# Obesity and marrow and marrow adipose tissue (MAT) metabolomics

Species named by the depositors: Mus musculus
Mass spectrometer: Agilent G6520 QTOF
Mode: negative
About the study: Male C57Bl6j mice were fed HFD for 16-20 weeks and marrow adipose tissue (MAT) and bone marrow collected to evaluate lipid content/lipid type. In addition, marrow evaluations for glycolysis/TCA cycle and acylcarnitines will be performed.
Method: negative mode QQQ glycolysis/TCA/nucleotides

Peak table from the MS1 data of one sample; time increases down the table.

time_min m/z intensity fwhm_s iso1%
2.38 272.886 1.9e3 48 -
2.38 111.002 1.4e3 21 -
2.38 488.286 8.7e2 9 -
2.41 305.085 8.7e2 5 -
2.43 335.227 8.4e2 5 -
2.44 673.175 1.3e3 6 38
2.44 158.058 9.7e2 11 -
2.44 341.035 9.4e2 13 -
2.44 654.311 8.7e2 10 53
2.44 276.051 7.8e2 9 -
2.46 255.092 1.2e3 14 -
2.46 321.213 1.0e3 10 -
2.46 313.052 9.0e2 6 -
2.46 260.923 8.9e2 6 -
2.46 270.904 8.3e2 7 -
2.47 337.209 1.4e3 7 23
2.47 345.097 1.2e3 13 -
2.47 375.140 1.1e3 12 -
2.47 381.237 9.9e2 7 -
2.47 332.918 9.4e2 52 -
2.49 307.199 1.4e3 5 -
2.49 412.116 1.2e3 15 -
2.49 289.059 9.3e2 14 -
2.49 367.217 8.4e2 7 -
2.51 323.193 8.4e2 6 -
2.51 250.043 8.1e2 8 -
2.52 489.277 1.0e3 9 -
2.52 288.067 8.2e2 13 -
2.54 353.204 1.6e3 7 -
2.54 285.103 1.5e3 19 -
2.56 268.905 1.2e3 15 -
2.56 365.032 8.3e2 17 -
2.59 279.165 1.5e3 7 -
2.59 317.092 1.3e3 20 -
2.59 250.981 1.2e3 7 -
2.59 211.934 1.1e3 65 -
2.59 493.430 8.2e2 7 -
2.61 313.914 1.0e3 14 -
2.61 335.906 8.8e2 38 -
2.62 310.906 1.8e3 34 -
2.62 381.374 8.6e2 11 -
2.64 577.135 8.7e2 12 -
2.66 367.362 9.4e2 13 -
2.66 339.328 8.9e2 12 -
2.72 316.067 1.3e3 25 -
2.72 563.114 1.2e3 7 36
2.76 311.297 1.9e3 10 -
2.76 345.095 1.7e3 12 -
2.76 239.071 9.7e2 6 -
2.76 250.982 8.9e2 21 -
2.76 288.069 8.4e2 12 -
2.77 285.103 1.8e3 52 -
2.77 275.169 1.3e3 11 -
2.82 172.037 7.8e2 16 -
2.84 250.041 1.2e3 24 -
2.84 461.268 1.0e3 5 -
2.84 288.071 9.2e2 30 -
2.89 705.358 7.8e2 10 -
2.91 316.065 1.1e3 17 -
2.91 723.356 8.7e2 15 -
2.92 276.054 1.0e3 46 -
2.92 257.933 9.0e2 7 -
2.94 89.026 1.5e3 42 -
2.96 177.043 1.1e3 41 -
2.96 461.256 1.0e3 4 -
2.96 347.093 9.8e2 10 -
2.96 253.013 8.3e2 7 -
2.96 444.976 8.2e2 33 -
2.97 691.361 9.2e2 9 -
2.97 575.287 8.8e2 15 -
2.97 707.359 8.8e2 43 -
2.97 247.183 8.1e2 22 -
2.99 426.136 1.1e3 5 -
2.99 279.234 1.1e3 13 -
2.99 338.899 8.3e2 43 -
3.01 312.048 1.5e3 24 -
3.01 443.144 1.4e3 25 -
3.01 210.072 1.2e3 42 -
3.01 677.347 8.4e2 22 -
3.02 257.929 1.1e3 20 -
3.02 137.037 9.3e2 16 -
3.02 267.233 9.2e2 13 -
3.02 515.289 9.0e2 16 -
3.04 443.152 1.4e3 17 -
3.04 635.336 1.0e3 15 -
3.04 617.315 8.6e2 9 51
3.04 502.261 7.7e2 36 -
3.06 316.068 1.1e3 29 -
3.06 290.912 9.1e2 17 -
3.07 517.270 1.5e3 71 -
3.07 254.222 8.7e2 8 -
3.07 351.225 8.7e2 19 -
3.07 250.048 8.2e2 8 -
3.09 330.975 1.6e3 17 -
3.09 693.357 1.0e3 8 -
3.09 341.036 9.0e2 8 -
3.09 721.364 8.5e2 25 -
3.09 661.343 8.4e2 18 -
3.10 665.340 1.3e3 39 -
3.10 299.204 1.3e3 24 -
3.10 647.330 9.3e2 8 49
3.10 619.311 8.9e2 24 -
3.10 605.304 8.4e2 14 -
3.12 723.371 1.1e3 27 -
3.12 470.259 1.0e3 60 -
3.12 663.337 1.0e3 48 -
3.12 529.284 9.4e2 6 54
3.12 633.320 9.3e2 25 -
3.12 679.346 9.1e2 25 -
3.12 681.333 8.3e2 17 -
3.14 591.304 1.7e3 37 31
3.14 180.995 1.4e3 16 -
3.14 393.021 1.0e3 29 -
3.15 533.266 1.7e3 41 39
3.15 695.351 8.0e2 32 -
3.17 575.295 1.0e3 41 -
3.17 619.319 9.7e2 29 -
3.17 331.095 9.0e2 8 -
3.17 739.372 8.2e2 21 -
3.19 486.257 1.0e3 28 -
3.20 561.285 1.2e3 9 32
3.20 519.262 1.1e3 19 -
3.20 177.041 8.9e2 8 -
3.20 603.303 8.6e2 27 -
3.20 693.350 8.4e2 28 -
3.20 563.293 8.2e2 9 -
3.22 468.999 1.7e3 41 31
3.22 426.135 1.1e3 22 -
3.22 529.277 1.1e3 10 -
3.22 649.327 9.7e2 42 -
3.22 589.303 9.3e2 10 -
3.24 390.024 1.6e3 35 -
3.24 428.135 1.3e3 43 -
3.24 635.326 1.1e3 21 45
3.24 505.254 1.1e3 16 -
3.24 559.285 7.7e2 26 -
3.25 605.315 9.2e2 21 -
3.27 487.278 1.8e3 46 41
3.27 607.302 1.4e3 23 -
3.27 312.050 1.3e3 13 -
3.27 563.278 7.8e2 12 -
3.29 577.291 1.1e3 49 -
3.29 651.324 8.0e2 41 -
3.29 755.374 7.8e2 33 -
3.30 519.255 1.8e3 8 -
3.30 392.023 1.3e3 46 -
3.30 531.279 1.1e3 28 -
3.30 589.294 8.4e2 10 38
3.32 445.218 1.3e3 9 -
3.32 593.296 1.1e3 24 -
3.32 297.243 1.1e3 19 -
3.32 561.293 1.0e3 8 -
3.32 737.371 8.7e2 34 44
3.32 579.283 8.7e2 16 -
3.32 275.111 8.2e2 12 -
3.32 270.900 7.9e2 25 -
3.34 461.251 1.5e3 12 -
3.34 329.096 1.2e3 48 -
3.34 545.283 1.1e3 22 -
3.34 681.340 1.0e3 12 46
3.34 195.034 9.3e2 42 -
3.34 502.255 8.5e2 38 -
3.35 697.346 7.7e2 34 -
3.37 193.076 1.7e3 22 -
3.37 213.188 1.4e3 13 -
3.37 505.248 1.2e3 8 49
3.37 515.279 1.0e3 9 -
3.37 637.324 9.6e2 44 -
3.39 549.269 1.1e3 14 -
3.39 529.282 1.0e3 9 -
3.39 341.032 1.0e3 15 -
3.39 552.278 7.9e2 19 -
3.40 339.037 1.7e3 68 -
3.40 325.186 1.4e3 65 -
3.40 180.992 1.4e3 11 -
3.40 486.250 8.1e2 17 -
3.42 417.201 1.1e3 11 -
3.42 521.256 9.3e2 5 -
3.44 475.243 1.1e3 14 -
3.44 563.286 1.0e3 25 -
3.44 431.197 1.0e3 14 -
3.44 270.905 7.8e2 14 -
3.45 463.228 1.6e3 22 -
3.45 389.184 1.5e3 21 -
3.45 503.266 1.5e3 93 -
3.45 415.193 9.7e2 22 -
3.45 605.314 9.6e2 6 -
3.45 326.022 8.5e2 6 -
3.47 473.249 1.1e3 15 -
3.47 250.983 8.7e2 11 -
3.47 259.924 8.3e2 21 -
3.49 535.271 1.8e3 33 -
3.49 433.211 1.7e3 26 -
3.49 387.200 1.5e3 22 -
3.49 313.910 1.1e3 18 -
3.49 543.279 8.6e2 38 -
3.50 250.040 1.1e3 14 -
3.50 581.287 1.0e3 21 34
3.50 607.307 9.3e2 22 -
3.50 429.206 8.1e2 8 -
